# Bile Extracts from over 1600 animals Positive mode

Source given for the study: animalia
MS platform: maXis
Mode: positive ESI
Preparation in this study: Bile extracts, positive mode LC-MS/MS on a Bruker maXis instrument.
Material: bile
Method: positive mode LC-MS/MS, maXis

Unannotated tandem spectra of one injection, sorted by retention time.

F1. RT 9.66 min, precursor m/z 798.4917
106.0499 6
113.1355 6
142.9377 5
146.9781 8
158.9544 9
184.0747 9
184.9819 5
216.9186 6
226.9552 35
242.9353 5
252.8615 7
298.9666 5
362.9183 5
363.2466 5
430.9166 6
540.2225 7
542.1727 12
542.2501 100
543.2476 30
544.1916 6
544.2580 15
588.5261 5
591.5041 10
615.4977 23
616.4847 8
653.5488 5
739.4702 11
740.4641 6
740.5070 7
741.5108 5
795.4668 5
796.4757 8
796.5715 7
798.4962 93

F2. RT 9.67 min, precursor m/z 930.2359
98.1012 5
105.0693 6
154.9726 4
158.9663 14
216.9220 9
226.9494 25
268.9356 4
284.9020 4
285.0143 5
294.9373 7
352.8967 7
362.9297 5
384.8454 4
420.8665 7
462.8836 5
542.1766 6
542.2300 9
542.2614 11
555.4102 5
739.4891 6
796.4709 5
798.3939 7
798.4682 21
798.5178 23
799.4485 7
799.5002 10
863.3690 4
930.2275 100

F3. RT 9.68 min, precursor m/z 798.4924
158.9657 9
184.0730 6
195.0021 5
200.9497 7
216.9343 3
218.8997 3
218.9222 3
226.9508 21
268.9379 4
320.8626 6
324.8846 5
337.2650 3
362.9067 4
397.2765 3
460.2273 4
518.2633 4
542.2528 86
543.1467 3
543.2476 24
544.2551 11
545.2610 4
592.4910 4
602.9199 3
614.4783 3
615.4380 4
615.4994 6
617.5041 3
713.2282 4
739.4903 7
796.4694 8
798.4941 100

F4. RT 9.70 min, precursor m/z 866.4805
158.9654 14
192.9199 4
216.9241 5
218.9234 7
226.9507 29
227.9560 4
294.9415 8
312.1888 4
354.8686 3
369.1703 3
392.8809 5
430.8995 3
501.1870 4
542.0950 4
542.1845 6
542.2394 26
543.2706 8
544.2665 6
591.4992 4
796.4800 5
797.4907 4
798.3365 7
798.4091 18
798.4942 100
799.3151 4
799.4016 14
799.4902 41
800.4147 6
800.4998 15
801.4883 7

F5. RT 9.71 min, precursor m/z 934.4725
158.9609 14
226.9521 31
285.0163 4
317.2155 4
320.8448 5
354.8994 6
362.9238 6
390.9423 4
542.1703 4
542.2490 21
543.2393 7
739.5036 4
797.5043 4
797.5866 4
798.4946 100
799.4952 51
800.3983 4
800.4994 20
801.4931 6
930.1776 5
930.2260 6
931.2047 9
932.1052 5
932.1921 7

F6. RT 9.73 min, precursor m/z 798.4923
158.9618 5
184.0710 6
226.9494 7
542.0418 2
542.1202 4
542.2529 100
543.2522 25
543.4431 2
544.1956 3
544.2516 11
796.4980 2
798.4949 83

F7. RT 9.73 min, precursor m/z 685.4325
216.9234 6
223.9487 1
226.9535 4
243.9459 1
387.2621 1
390.2416 1
617.5068 3
618.4647 1
618.5198 2
683.5287 2
685.4283 100

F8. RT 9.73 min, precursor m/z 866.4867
158.9624 7
200.1429 3
216.9236 2
218.9264 3
226.9516 18
294.9395 2
312.1358 2
362.9283 4
460.8766 3
542.1548 2
542.2551 31
543.2499 9
544.2538 3
739.4125 2
739.4943 2
796.4648 5
797.4825 2
798.2415 3
798.2994 3
798.3816 10
798.4955 100
799.4966 46
800.4006 4
800.4991 12
801.4875 4

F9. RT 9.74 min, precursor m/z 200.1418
143.0727 9
157.0902 8
158.0614 6
170.0976 74
171.0741 11
171.1025 36
172.1049 5
175.0618 13
200.1416 100

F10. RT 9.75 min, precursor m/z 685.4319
685.4320 100

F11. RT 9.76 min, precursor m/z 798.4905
132.9824 2
184.0741 3
226.9488 7
542.1017 4
542.2507 100
543.2547 22
544.2443 8
544.2686 7
615.4944 3
616.5010 4
685.4415 3
739.4807 3
798.4877 82

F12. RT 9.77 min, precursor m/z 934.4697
184.8907 3
226.9342 8
271.1818 4
273.0880 14
274.0763 3
274.2678 9
328.2248 3
362.9226 3
430.8865 3
528.8469 3
542.1688 4
542.2503 35
543.2504 9
796.4780 3
798.3375 8
798.4062 13
798.4910 100
799.2488 4
799.3294 4
799.3946 11
799.4982 50
799.6272 3
800.3874 4
800.4892 14
801.4612 3

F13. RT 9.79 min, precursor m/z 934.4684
134.9966 3
226.9508 12
273.0583 4
273.0937 12
325.2056 3
362.9257 5
381.0043 2
389.9630 3
430.9118 4
542.2460 26
543.2559 12
544.1017 2
544.2698 3
545.2397 3
615.4779 2
685.4387 3
798.2136 3
798.4877 100
798.8944 3
799.2821 4
799.4915 50
800.2985 2
800.3390 3
800.4910 15
801.4055 2
801.5132 4
802.4967 3
880.6138 2
931.1301 3
931.2352 3
932.2248 2

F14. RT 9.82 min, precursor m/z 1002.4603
135.0027 3
202.9760 2
216.9126 4
226.9530 13
268.9271 2
295.8910 2
337.1070 3
338.1118 4
362.9226 5
422.8727 3
530.8268 2
542.2543 11
543.2365 4
544.2564 2
685.4226 3
798.2240 3
798.3282 8
798.4926 100
799.4871 35
800.4014 4
800.4922 8
801.4781 5
866.3807 2
866.4805 4

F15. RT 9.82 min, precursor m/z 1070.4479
226.9538 7
256.9710 5
307.1451 4
325.2111 7
430.9172 7
462.8846 4
528.8700 7
542.2005 7
542.2444 11
685.3929 5
796.5341 4
798.4919 100
798.5904 4
799.2186 4
799.2851 6
799.4086 6
799.4886 66
800.5043 17
801.4571 5
801.5002 7
802.5034 4
866.4987 5
934.4224 4
935.4647 4

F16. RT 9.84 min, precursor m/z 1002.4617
200.9374 4
226.9511 11
337.1099 6
394.8918 3
422.8809 3
430.8802 3
430.9093 3
460.8738 3
465.2355 4
498.8800 4
542.2426 11
543.2654 5
544.2662 6
797.4845 3
798.2520 3
798.3466 8
798.4902 100
799.3475 6
799.4919 45
800.4226 5
800.4999 22
801.3992 4
801.5034 3
804.7612 3
866.4865 6
867.5004 4
933.4855 3
935.5054 4

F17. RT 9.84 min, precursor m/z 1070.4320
226.9461 19
243.9378 4
352.8953 7
427.1435 4
458.8295 4
542.2589 4
598.8611 6
676.8972 4
734.1486 4
798.2705 5
798.3304 10
798.4864 100
799.3616 7
799.4920 53
800.3845 7
800.4772 11
800.5356 12
866.3832 4
934.4764 5
935.4854 4
936.4418 4

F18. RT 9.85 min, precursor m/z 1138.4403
216.9206 8
226.9444 10
227.9672 5
410.8579 6
430.8927 8
430.9259 5
457.9278 6
542.2374 10
584.9084 8
798.4956 100
799.2842 7
799.5026 62
800.4988 15
801.4921 6
866.5020 8
867.4565 7
934.4148 7
934.4751 6
935.4531 7
1003.4908 8
1133.2301 8
1134.2577 17
1135.2540 21
1136.2716 23

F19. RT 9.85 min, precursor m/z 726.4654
216.9239 3
588.5303 4
589.5317 3
685.2558 3
685.4328 100
686.4362 47
687.4409 13

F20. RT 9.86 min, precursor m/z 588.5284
158.9361 6
158.9644 10
184.8852 5
216.9259 9
236.9189 5
247.0897 5
279.2840 5
303.2272 9
324.8376 5
333.2430 6
335.2019 5
349.2896 5
585.4167 5
585.5165 6
588.5255 100

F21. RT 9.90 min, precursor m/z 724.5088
135.0036 2
158.9675 2
216.9259 3
226.9457 3
391.1753 3
551.3322 2
588.4357 2
588.5389 21
589.4731 3
589.5392 8
685.1887 3
685.2455 5
685.4339 100
686.3048 3
686.4329 43
687.4418 7
703.4416 3

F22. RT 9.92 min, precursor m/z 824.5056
158.9619 7
200.9499 11
216.8482 5
226.9511 20
284.9584 5
292.9664 6
327.2334 5
344.9734 5
352.8945 5
377.2527 6
418.9441 5
420.8731 5
542.1075 10
542.2518 100
543.1707 6
543.2465 24
544.2385 9
588.5341 7
623.4739 5
641.4661 5
641.5073 9
642.4903 5
666.6196 5
685.4213 11
687.4411 7
822.5253 5
824.5076 82

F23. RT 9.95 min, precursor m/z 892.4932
158.9459 5
158.9695 10
218.9110 12
226.9169 7
226.9518 29
294.9196 8
299.0071 5
319.2231 5
420.9012 6
430.9015 5
464.9281 5
488.7225 5
542.1646 6
542.2482 24
543.2518 9
544.2362 8
625.3240 5
822.5176 5
823.5001 5
824.5085 100
825.5192 41
826.5118 18
827.4962 5

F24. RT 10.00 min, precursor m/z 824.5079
146.9759 3
216.9215 10
226.9446 12
329.8478 3
352.8870 4
380.9584 3
465.2358 3
489.0475 3
542.0309 3
542.2479 81
543.2536 35
544.2541 6
575.5591 3
588.5247 3
685.4421 5
822.5176 4
824.5057 100

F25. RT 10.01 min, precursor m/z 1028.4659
135.0034 5
164.9084 5
226.9489 27
294.9409 9
352.8978 10
420.8495 6
519.8613 4
542.2436 9
543.2628 5
672.6049 4
706.5775 4
798.4929 6
799.4973 8
805.5578 5
822.5200 6
824.5089 100
825.5175 30
826.4476 7
826.5035 14
826.5718 6
827.4706 7
827.5126 6
856.6008 5

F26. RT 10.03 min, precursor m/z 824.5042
134.9920 2
158.9538 4
216.9222 4
226.9509 14
230.0913 2
250.0164 2
352.9074 3
362.9274 2
420.8723 3
528.3348 2
542.0267 3
542.0800 3
542.2498 100
543.0637 3
543.2525 31
544.2418 8
642.4970 3
685.3567 3
685.4560 3
754.5018 2
776.9807 2
822.4602 3
822.5331 3
822.5913 3
824.5069 96

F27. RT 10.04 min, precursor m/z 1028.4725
164.8954 6
226.9482 27
227.9500 5
422.8766 7
512.8362 6
542.2376 9
544.2392 5
624.8374 6
799.4839 10
822.4995 5
824.3110 9
824.3985 11
824.5114 100
825.4968 61
826.4736 15
827.5184 10
892.4627 10
962.5096 6

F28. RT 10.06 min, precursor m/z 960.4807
200.9504 7
216.9257 12
226.9498 24
227.9604 5
270.9667 5
420.8779 6
430.9155 8
542.1514 5
542.2218 21
542.2534 27
543.2505 9
544.2427 5
654.9716 6
822.4516 6
824.3689 8
824.5010 100
825.3156 7
825.5115 65
826.3825 4
826.4566 13
826.5135 22
827.5200 9

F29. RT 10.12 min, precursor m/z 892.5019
151.9962 2
158.9599 4
159.0748 3
200.9503 3
216.9223 5
226.9526 12
335.2571 2
542.2504 28
543.2540 9
545.2511 3
555.4560 2
824.2789 3
824.3447 4
824.5089 100
825.2240 2
825.4096 7
825.5107 40
826.5102 13
827.4282 2
827.5338 5
847.1307 2

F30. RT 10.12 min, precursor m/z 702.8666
97.0684 5
158.9650 36
226.9518 100
227.9551 9
294.9173 3
294.9380 9
295.0928 3
328.8737 3
362.8807 4
362.9243 14
430.9016 5

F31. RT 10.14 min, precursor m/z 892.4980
200.9512 4
216.9193 2
218.8890 3
226.9268 3
226.9491 13
243.9279 3
270.9601 3
280.9607 2
294.9345 4
327.0972 2
408.9032 2
542.2418 24
543.2206 7
543.2639 7
544.2560 3
824.3475 6
824.5104 100
825.5117 49
826.3682 2
826.5051 13
827.4890 3

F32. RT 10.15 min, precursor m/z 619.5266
158.9608 21
166.0040 15
204.9742 17
213.0135 17
226.9378 31
289.9913 14
331.9527 34
333.2388 79
334.2125 27
334.2520 16
335.1617 15
335.2570 56
336.2518 16
393.9816 18
415.9675 30
475.9964 27
477.9814 33
478.0107 31
539.8772 15
540.0120 100
558.0145 28
616.5130 15
617.4688 41
617.5127 55
619.5195 83

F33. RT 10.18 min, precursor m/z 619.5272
140.9584 28
158.9673 36
184.9806 32
216.9202 31
246.9120 28
265.1156 31
333.2379 92
335.2505 100
393.9538 36
394.9625 31
413.9682 51
414.9633 29
415.9443 28
455.9773 38
475.9629 37
476.0027 43
477.9304 29
477.9684 43
478.0062 31
518.0071 28
539.9860 88
558.0273 29
617.5116 93

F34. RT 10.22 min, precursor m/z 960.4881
95.0776 4
158.9666 14
200.9533 6
216.9184 4
226.9544 31
309.9740 4
352.8889 6
421.0325 4
430.9020 4
542.1766 4
542.2506 37
543.2208 4
543.2684 8
635.4019 4
824.3397 5
824.5106 100
825.4309 13
825.5107 58
826.5266 21
827.5139 11

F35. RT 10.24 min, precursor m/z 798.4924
148.0034 9
158.9507 4
200.9521 3
226.9202 4
226.9543 14
244.9856 2
256.9273 2
294.9251 3
303.1178 2
315.2339 3
324.8940 3
457.1970 4
459.2515 4
484.2491 4
485.1875 2
520.2756 3
542.1105 5
542.2520 100
543.1036 4
543.2491 19
544.1921 3
544.2300 5
545.2493 4
615.4358 3
615.4856 3
677.5075 13
739.5005 2
798.4930 70

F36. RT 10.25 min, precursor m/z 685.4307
158.9663 12
216.9147 16
225.0375 7
226.9558 11
254.9496 5
280.9976 7
301.2166 8
430.3211 5
616.4945 6
617.4834 11
617.5155 15
618.5025 7
685.4354 100

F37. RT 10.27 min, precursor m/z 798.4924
148.0049 5
157.1258 3
158.9630 18
200.9412 4
218.9260 4
226.9486 13
238.9143 3
256.9633 4
272.9646 3
324.1826 3
392.9220 3
395.2553 4
459.2281 3
463.0289 3
484.2194 4
486.3588 3
542.2494 76
543.1297 4
543.2554 20
544.2303 3
544.2575 4
613.4990 3
615.4942 7
677.5134 4
679.4753 3
796.5895 4
798.4919 100

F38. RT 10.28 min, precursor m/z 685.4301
135.0015 6
158.9572 8
216.8927 5
226.9459 11
278.9458 6
382.9902 5
618.4726 6
671.5087 5
683.5109 5
685.4315 100

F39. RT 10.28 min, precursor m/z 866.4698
158.9593 5
200.9489 10
226.9505 33
249.0929 4
270.9879 5
286.0844 5
312.7353 5
362.9195 7
392.8786 4
480.8809 4
542.2491 38
543.2636 10
739.4947 6
798.2845 5
798.3898 13
798.4899 100
799.3551 5
799.5107 44
800.4024 6
800.4910 23
801.4995 6

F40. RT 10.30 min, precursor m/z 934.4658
158.9667 11
216.9310 5
218.9195 5
226.9520 24
294.9409 6
311.8034 5
320.8893 4
362.9228 8
374.9661 4
430.9150 11
528.8721 5
529.8459 4
542.2143 8
542.2638 12
543.2374 6
675.5135 4
798.3627 8
798.4899 100
799.3984 5
799.4963 42
800.4647 8
800.5073 16
801.4752 5
